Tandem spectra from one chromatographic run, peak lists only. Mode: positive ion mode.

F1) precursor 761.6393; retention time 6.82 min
strong (>30%): 185.075 184.073
medium (5-30%): 759.165 497.345 184.961 184.857 125.000
weak (<5%): 578.522 505.349 496.341 86.098

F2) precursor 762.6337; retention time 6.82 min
strong (>30%): 186.078 185.076 184.073
medium (5-30%): 760.163 125.000
weak (<5%): 498.345 497.343 86.097

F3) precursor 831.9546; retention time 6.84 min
strong (>30%): 184.073
medium (5-30%): 811.607 811.581 810.624 773.603 773.582 773.537 773.498 744.610 744.575 649.512 186.076 185.082
weak (<5%): 813.701 811.645 810.568 782.579 758.541 227.129 125.002

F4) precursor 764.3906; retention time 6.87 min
strong (>30%): 579.534 185.075 184.072
medium (5-30%): 623.526 187.080 186.077
weak (<5%): 761.591 760.589

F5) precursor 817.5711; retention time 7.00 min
strong (>30%): 817.579
medium (5-30%): 810.611 759.585 506.361
weak (<5%): 815.012 814.968 786.601 785.606 759.541 758.553 758.517 675.441 675.414 634.541 627.531 603.525 526.335 524.379 504.311 502.355 502.322 465.327 370.370 185.085 184.083 184.072

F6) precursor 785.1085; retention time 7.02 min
strong (>30%): 184.073
medium (5-30%): 783.568 185.077
weak (<5%): 783.088 782.575 761.588 760.579 124.999 86.098

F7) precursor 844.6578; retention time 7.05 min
strong (>30%): 786.603
medium (5-30%): 844.654 184.073

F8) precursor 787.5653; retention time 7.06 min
strong (>30%): 185.076 184.073
medium (5-30%): 785.095 525.376 184.962 125.000
weak (<5%): 604.538 524.371 184.856 86.098

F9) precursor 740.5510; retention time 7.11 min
strong (>30%): 740.555 599.537
medium (5-30%): 681.486
weak (<5%): 738.167 722.550 598.521 535.509 486.286 404.291 380.286 379.283 378.278 363.299 363.280 362.276 361.267 337.276

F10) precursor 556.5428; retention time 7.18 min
strong (>30%): 538.540 266.277
medium (5-30%): 556.541 536.530 520.535 283.276 267.276 265.274 264.270
weak (<5%): 539.530 539.506 538.575 537.538 537.526 536.548 521.492 521.461 508.536 313.273 284.293 267.296 254.282 253.270

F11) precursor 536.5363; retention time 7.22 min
strong (>30%): 536.529
medium (5-30%): 518.520 266.276 265.270 264.269
weak (<5%): 534.850 519.159 519.128 518.543 506.538 503.103 284.289 283.304 283.286 283.265 282.278 281.062 281.049 272.280 271.277 254.269 253.275 253.266 252.279 252.263 221.078

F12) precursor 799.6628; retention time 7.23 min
strong (>30%): 184.073
medium (5-30%): 781.646 756.509 186.077 185.076
weak (<5%): 658.539

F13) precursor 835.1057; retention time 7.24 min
strong (>30%): 775.528 651.531
medium (5-30%): 835.103 776.530 652.537 629.555 184.073 146.980
weak (<5%): 630.555

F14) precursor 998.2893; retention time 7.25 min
strong (>30%): 998.289
medium (5-30%): 963.257 503.109 445.121 429.087 371.101 355.071
weak (<5%): 995.100 741.193 725.165 593.165 519.141 415.042 341.019 297.089 281.050 266.996 223.063 221.083

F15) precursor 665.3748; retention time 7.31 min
strong (>30%): 665.377 623.328 605.316 567.268
medium (5-30%): 511.216 335.175 297.123 279.116 271.204 241.064 215.143
weak (<5%): 648.528 623.394 549.267 549.239 511.199 503.296 493.203 493.186 485.307 485.282 455.151 447.248 417.152 361.114 361.091 353.193 335.191 315.139 305.034 259.079 223.052 215.083 177.094 159.081 159.021

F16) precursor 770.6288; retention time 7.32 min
strong (>30%): 629.551 184.074
weak (<5%): 768.148 502.331

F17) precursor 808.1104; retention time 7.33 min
strong (>30%): 781.612 749.559 748.561 624.569
medium (5-30%): 808.114 782.635 782.579 780.566 775.519 722.545 720.556 625.572 579.534 184.072
weak (<5%): 806.553 805.051 784.598 762.588 749.493 720.540 651.547 625.517 602.579 598.575 597.472 584.579 146.980

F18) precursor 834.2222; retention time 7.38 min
strong (>30%): 834.221 774.576 650.588
medium (5-30%): 775.582 775.535 651.588 651.532 445.123 429.094 371.100 355.072 341.018 281.049 184.072
weak (<5%): 807.627 775.493 629.566 610.601 445.103 267.000 223.066 146.983

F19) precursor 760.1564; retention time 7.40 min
strong (>30%): 184.073
weak (<5%): 741.631 185.077 124.999 86.097

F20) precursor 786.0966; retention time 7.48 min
strong (>30%): 184.073
weak (<5%): 783.149 767.644 185.076 125.000 86.097

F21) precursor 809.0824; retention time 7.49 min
strong (>30%): 809.081 790.647 788.622 749.567 625.572 184.073
medium (5-30%): 791.675 789.617 788.589 784.585 751.534 750.569 749.514 748.564 666.951 646.624 628.613 628.587 625.519 625.494 624.564 610.591 606.546 605.539 603.599 603.554 603.536 506.355 264.271 262.250 146.981

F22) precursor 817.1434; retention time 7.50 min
strong (>30%): 758.582 184.073
medium (5-30%): 811.599 810.593 810.570 789.624 788.633 788.619 760.579 759.646 759.581 675.573 186.078 185.076
weak (<5%): 811.587 810.637 786.555 785.581 761.596 760.624 507.363 146.982 125.001

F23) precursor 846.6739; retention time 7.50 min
strong (>30%): 788.617
medium (5-30%): 184.073

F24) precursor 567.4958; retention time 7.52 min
strong (>30%): 549.546
medium (5-30%): 567.499 549.491 531.545 313.276 285.240 265.268 264.271 264.255 237.243 236.240
weak (<5%): 551.972 550.509 548.562 531.519 519.532 339.291 311.256 301.134 255.261 255.240 254.247 252.278 237.229 219.215

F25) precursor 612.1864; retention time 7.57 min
strong (>30%): 612.186 576.508
medium (5-30%): 577.510 357.067 356.073 355.070 340.294 339.288 338.281 314.279 313.268 312.264 311.260
weak (<5%): 610.274 595.526 595.174 594.520 579.123 575.507 491.065 417.040 402.991 341.303 341.036 337.288 337.272 328.957 315.283 283.053 282.043 281.053 268.997 267.996 266.996 223.080 221.084

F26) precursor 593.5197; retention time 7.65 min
strong (>30%): 593.522 575.560 575.505 313.275
medium (5-30%): 339.287 337.272 262.256
weak (<5%): 576.544 576.390 337.302 311.255 265.278 265.248 263.256 263.237 255.113 245.228 239.230 236.236 175.151 163.155 123.116 85.101 71.088

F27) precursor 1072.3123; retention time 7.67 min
strong (>30%): 1072.311
medium (5-30%): 1037.272 445.121 429.090 371.102 355.069
weak (<5%): 1021.242 577.138 577.110 519.133 503.111 415.040 341.019 297.085 281.052 266.997 221.088

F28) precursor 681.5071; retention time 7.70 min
strong (>30%): 664.458
medium (5-30%): 608.396 552.333 496.272 495.270
weak (<5%): 663.457 607.393 551.329 440.210 439.201

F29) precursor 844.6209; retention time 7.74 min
strong (>30%): 844.628 786.601
medium (5-30%): 785.547 184.073
weak (<5%): 788.625 788.595 661.556

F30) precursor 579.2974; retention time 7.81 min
strong (>30%): 301.141

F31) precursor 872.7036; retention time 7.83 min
strong (>30%): 814.688
medium (5-30%): 813.686 184.072
weak (<5%): 814.609 185.077

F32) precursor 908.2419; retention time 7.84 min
strong (>30%): 908.236
medium (5-30%): 445.116 429.088 371.101 355.072
weak (<5%): 850.681 849.661 826.630 519.131 503.110 503.092 341.018 297.085 281.053 266.999 223.063 184.068

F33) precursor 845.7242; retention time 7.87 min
strong (>30%): 787.670
medium (5-30%): 845.721 184.072
weak (<5%): 787.589

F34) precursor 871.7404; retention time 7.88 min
strong (>30%): 813.685
medium (5-30%): 871.734 184.073
weak (<5%): 813.608 812.572

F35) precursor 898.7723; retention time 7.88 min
strong (>30%): 898.775
medium (5-30%): 840.648
weak (<5%): 839.597 838.616 835.664 827.705 813.705 813.673 811.650 198.087 184.072 86.097

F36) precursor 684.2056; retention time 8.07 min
strong (>30%): 684.204
medium (5-30%): 429.089 355.072 341.017
weak (<5%): 682.009 651.140 563.075 489.052 475.006 400.984 295.105 281.051 267.000 221.083 207.032 147.065

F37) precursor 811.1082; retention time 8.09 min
strong (>30%): 792.673 751.586 630.619 627.593 184.073
medium (5-30%): 793.695 752.603 752.580 751.625 751.510 750.593 750.575 648.634 628.592 627.516 626.586 612.610 605.544 262.249 146.980
weak (<5%): 789.598 628.560 613.628 264.262 86.097

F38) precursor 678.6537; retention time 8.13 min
strong (>30%): 678.653
medium (5-30%): 59.062
weak (<5%): 676.483 661.535 661.454 660.633 620.581 602.587 601.532 601.511 580.530 573.486 489.397 407.327 407.308 383.321 381.306 379.285

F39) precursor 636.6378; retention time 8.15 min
strong (>30%): 636.643 618.619
medium (5-30%): 601.517 339.291 337.275 264.269 59.063
weak (<5%): 619.561 619.519 618.655 618.587 601.572 601.492 600.607 354.375 282.294 282.275 279.232 265.252 264.303 252.258 247.206

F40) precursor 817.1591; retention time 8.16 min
strong (>30%): 184.073
medium (5-30%): 817.163 810.656 810.591 809.678 809.641 809.624 764.601 758.551 750.588 641.623 185.075 124.999
weak (<5%): 814.096 808.604 807.719 759.565 758.582 654.639 186.082 86.098

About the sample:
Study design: Serum from people with fatty liver disease (NAFLD/NASH) was collected at baseline and after 1 and 12 months of subcutaneous leptin treatment. The study asks how the serum metabolome changes during leptin administration.
Run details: method: positive mode QTOF; run type: pooled QC
Data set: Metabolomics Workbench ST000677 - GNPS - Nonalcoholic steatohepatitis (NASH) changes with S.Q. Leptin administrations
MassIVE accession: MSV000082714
